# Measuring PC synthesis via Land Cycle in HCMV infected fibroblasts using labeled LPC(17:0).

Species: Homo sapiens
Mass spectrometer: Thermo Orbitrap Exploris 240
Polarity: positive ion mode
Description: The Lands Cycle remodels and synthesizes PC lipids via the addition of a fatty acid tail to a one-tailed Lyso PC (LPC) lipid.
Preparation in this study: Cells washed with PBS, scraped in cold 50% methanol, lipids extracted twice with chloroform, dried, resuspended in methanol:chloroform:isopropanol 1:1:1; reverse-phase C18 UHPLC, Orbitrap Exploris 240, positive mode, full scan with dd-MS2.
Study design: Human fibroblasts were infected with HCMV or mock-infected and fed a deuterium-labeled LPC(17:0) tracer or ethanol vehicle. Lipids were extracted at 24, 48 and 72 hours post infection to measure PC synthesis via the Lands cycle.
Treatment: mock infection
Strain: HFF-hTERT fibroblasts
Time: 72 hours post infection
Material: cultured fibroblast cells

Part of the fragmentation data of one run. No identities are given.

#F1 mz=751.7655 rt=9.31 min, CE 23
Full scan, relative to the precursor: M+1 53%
Product m/z:
80.9480 84.9836 88.1123 94.1089 104.1093 112.0660 147.0892 174.1061 178.1853 182.1782 264.2697 361.2420 441.9073 445.4033 632.6324 736.1106
Height:
37.26 36.96 100.00 34.08 44.07 45.46 43.70 36.79 35.67 36.33 39.18 40.21 46.92 36.62 78.81 38.84

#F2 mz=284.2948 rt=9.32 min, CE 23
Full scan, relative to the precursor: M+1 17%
Product m/z:
284.2945
Height:
100.00

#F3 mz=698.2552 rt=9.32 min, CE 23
Product m/z:
96.0310 101.0408 102.1277 158.9363 161.0997 221.0845 225.0427 239.0950 291.8177 295.1031 299.0619 369.1221 489.2925
Height:
12.27 17.56 100.00 12.94 12.23 29.28 22.01 49.17 11.03 43.23 14.54 54.58 11.92

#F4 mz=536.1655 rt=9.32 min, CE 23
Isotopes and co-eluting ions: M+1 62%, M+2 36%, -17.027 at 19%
Product m/z:
72.9915 93.9807 236.8732 245.8444 248.8362 281.0520 299.0619 415.0365 503.1032
Height:
14.47 13.75 13.30 13.76 13.47 16.95 100.00 42.94 23.34

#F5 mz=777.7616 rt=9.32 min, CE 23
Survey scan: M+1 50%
Product m/z:
85.1013 89.0544 102.1277 113.9829 305.7812 486.0084 497.5647 510.4411 720.6091
Height:
4.65 2.72 100.00 2.85 2.80 2.77 3.09 3.05 3.54

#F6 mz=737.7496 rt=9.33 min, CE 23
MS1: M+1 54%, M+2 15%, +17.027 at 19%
Product m/z:
109.9729 127.0907 143.8463
Height:
91.91 100.00 96.58

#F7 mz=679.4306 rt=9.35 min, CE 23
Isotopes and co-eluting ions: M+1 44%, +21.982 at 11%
Product m/z:
264.2689 265.2723 266.2745 455.1816 511.2426 567.3054 623.3690 679.4269
Height:
5.95 4.83 2.38 2.41 100.00 40.87 6.77 2.03

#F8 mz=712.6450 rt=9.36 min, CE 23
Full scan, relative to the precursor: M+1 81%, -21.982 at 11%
Product m/z:
88.1121 120.9742 128.1160 139.1539 202.0888 362.3351 507.8688 712.6391
Height:
13.88 8.33 7.84 8.91 14.22 9.06 8.34 100.00

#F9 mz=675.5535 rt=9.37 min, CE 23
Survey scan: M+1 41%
Product m/z:
264.2685 675.5530
Height:
2.80 100.00

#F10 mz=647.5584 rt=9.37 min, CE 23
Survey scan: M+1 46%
Product m/z:
647.5593
Height:
100.00

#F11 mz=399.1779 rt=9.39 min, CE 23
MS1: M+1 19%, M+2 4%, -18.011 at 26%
Product m/z:
57.0699 102.9370 116.1068 127.1116 134.1174 374.2240 380.3516 381.3555 399.1776
Height:
0.74 0.56 1.07 0.59 2.02 0.53 1.72 0.77 100.00

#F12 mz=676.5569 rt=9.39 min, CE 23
Product m/z:
252.2686 264.2686 282.2788 326.2863 628.6385 640.6397 658.6500 676.5563
Height:
0.64 13.28 1.15 0.74 0.59 1.61 4.57 100.00

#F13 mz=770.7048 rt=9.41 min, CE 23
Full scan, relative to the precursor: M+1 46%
Product m/z:
88.1120 102.1277 184.0730 565.6385
Height:
6.72 100.00 6.98 5.87

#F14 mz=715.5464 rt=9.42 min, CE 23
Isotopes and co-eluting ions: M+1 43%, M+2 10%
Product m/z:
90.9767 363.2878 647.5582 648.5635 715.5449
Height:
3.08 3.85 100.00 4.77 22.45

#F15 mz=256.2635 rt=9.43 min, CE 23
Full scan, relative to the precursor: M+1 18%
Product m/z:
256.1860 256.2632
Height:
0.69 100.00

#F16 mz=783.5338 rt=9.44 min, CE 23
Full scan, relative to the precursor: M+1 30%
Product m/z:
100.1126 102.1277 112.9116 184.0738 212.8155 212.8605 363.2891 392.9181 443.2235 647.5594 700.7601 715.5406 724.5001
Height:
14.02 100.00 14.33 38.45 12.80 13.51 16.32 15.45 30.38 89.00 15.76 42.12 17.06

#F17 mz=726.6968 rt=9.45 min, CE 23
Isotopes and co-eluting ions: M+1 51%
Product m/z:
77.9077 102.1278 103.1309 162.9104 165.1385 165.1483 184.0739 214.2090 267.2690
Height:
51.22 100.00 71.63 49.73 48.75 50.44 97.71 44.46 50.20

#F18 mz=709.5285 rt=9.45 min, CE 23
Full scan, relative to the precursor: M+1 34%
Product m/z:
82.9450 105.0603 123.9626 151.1362 211.9791 223.0520 323.2259 341.2365 379.2511 397.2622 607.4958 663.5230 709.5293
Height:
4.55 2.34 2.62 2.15 2.18 2.40 21.00 19.27 2.94 4.68 6.31 100.00 9.96

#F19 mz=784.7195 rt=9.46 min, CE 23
Product m/z:
99.8712 102.1277 184.0735 207.9983 384.2914 426.0255 577.5183 648.5606 697.4817
Height:
7.03 100.00 43.80 34.03 7.67 6.66 12.45 16.54 9.66

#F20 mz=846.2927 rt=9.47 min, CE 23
Product m/z:
95.9915 102.1278 119.9206 149.0450 167.0558 184.0731 202.0888 221.0843 225.0433 239.0950 258.8320 267.9297 281.0521 295.1033 299.0609 313.1145 355.0703 369.1221 370.1234 394.8346 414.0631 511.4630 661.6141
Height:
7.04 13.04 6.79 27.37 11.57 87.79 11.50 100.00 53.81 99.37 7.36 7.62 17.59 99.80 40.06 23.51 21.33 88.92 8.86 7.39 7.26 7.42 38.75

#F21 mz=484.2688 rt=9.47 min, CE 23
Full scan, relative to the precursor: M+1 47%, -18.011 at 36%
Product m/z:
115.1372 118.8571 128.9037 133.0863 177.1125 209.1169 216.8153 399.1759 467.3563 484.2744
Height:
6.43 6.27 8.01 10.99 9.21 10.02 6.53 11.60 7.75 100.00

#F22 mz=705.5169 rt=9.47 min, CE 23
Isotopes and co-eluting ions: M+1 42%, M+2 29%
Product m/z:
80.9478 134.1321 141.8373 152.0572 184.0735 484.4872 597.5704 618.6724 647.5574 705.5069
Height:
100.00 5.05 4.75 5.36 16.67 4.70 5.33 4.88 37.99 9.34

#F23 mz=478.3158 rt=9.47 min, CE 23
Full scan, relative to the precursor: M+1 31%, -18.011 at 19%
Product m/z:
68.0594 75.8799 117.9413 223.2291 319.7140 372.7209
Height:
91.55 88.13 91.36 92.09 100.00 89.60

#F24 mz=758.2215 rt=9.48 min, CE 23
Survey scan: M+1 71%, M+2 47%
Product m/z:
118.9080 127.8441 149.0449 167.0556 184.0734 202.0887 221.0840 225.0432 239.0945 281.0507 285.0087 295.1036 299.0616 341.0180 355.0701 356.0757 359.0284 383.0065 415.0367 429.0884 475.0012 503.1071 545.5013 690.1790 758.2233
Height:
3.93 3.05 8.84 10.45 47.85 5.84 17.10 13.10 22.07 27.78 4.51 9.47 100.00 10.88 41.60 3.03 36.25 2.86 43.43 71.34 5.29 57.03 3.49 3.40 10.32

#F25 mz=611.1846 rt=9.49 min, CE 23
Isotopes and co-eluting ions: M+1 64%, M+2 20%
Product m/z:
79.0343 125.9086 155.8342 221.0843 222.0851 239.0953 240.0954 241.1386 299.0608 300.0625 355.0699 356.0705 398.1328 406.2706 416.0379 424.8673 489.0531 490.0532 611.1819
Height:
5.12 5.27 4.98 9.69 6.61 11.48 6.58 5.04 9.37 9.63 86.17 100.00 5.28 5.88 10.61 5.67 5.23 6.69 14.88

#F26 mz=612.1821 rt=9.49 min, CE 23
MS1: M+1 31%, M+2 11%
Product m/z:
149.0452 155.1396 187.1552 221.0845 239.0951 299.0616 301.0211 323.7818 355.0693 356.0704 357.0673 370.7149 420.9917 482.3749 504.0242 545.4103 612.1846
Height:
7.42 6.99 7.13 10.95 12.07 9.11 7.26 6.65 34.62 30.22 100.00 7.11 7.60 6.79 6.54 6.39 16.04

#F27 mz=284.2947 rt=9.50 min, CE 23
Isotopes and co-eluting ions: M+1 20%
Product m/z:
284.2946
Height:
100.00

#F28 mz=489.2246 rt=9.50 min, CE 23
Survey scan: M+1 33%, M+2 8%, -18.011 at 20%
Product m/z:
53.8979 55.0571 190.8841 194.0714 253.1369 285.0867 292.3576 333.9477 377.1869 418.9967 433.2510 436.9426 489.2252
Height:
1.37 1.22 1.30 1.43 1.31 1.35 1.32 1.41 3.18 2.48 3.07 1.23 100.00

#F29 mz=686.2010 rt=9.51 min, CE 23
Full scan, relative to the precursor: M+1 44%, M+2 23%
Product m/z:
203.0707 221.0841 225.0428 239.0954 241.0918 259.2573 299.0609 301.0594 341.0187 343.0160 355.0696 356.0703 357.0681 359.0286 360.0288 361.0264 429.0884 430.0891 431.0865 458.3951 565.0750 643.5894 665.2866 669.5889 686.2003
Height:
3.95 14.87 6.40 6.76 5.03 4.24 12.62 5.61 7.18 6.52 32.03 13.23 34.91 31.84 16.86 29.47 55.27 45.83 100.00 4.24 6.02 10.50 5.16 4.61 16.08

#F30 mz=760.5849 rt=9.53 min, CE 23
Product m/z:
149.0451 167.0558 184.0733 221.0847 222.0850 239.0953 240.0948 281.0511 282.0522 283.0500 299.0618 300.0616 301.0589 355.0695 356.0715 357.0674 359.0297 361.0266 416.0369 417.0324 429.0890 430.0889 431.0870 503.1077 504.1072 505.1047 506.1084 760.5829
Height:
6.12 4.29 100.00 5.73 3.27 5.86 3.13 10.04 5.47 5.14 20.74 10.42 11.44 7.58 4.70 7.09 5.58 5.71 4.02 8.81 12.08 7.71 11.07 4.86 6.66 13.54 4.24 22.73
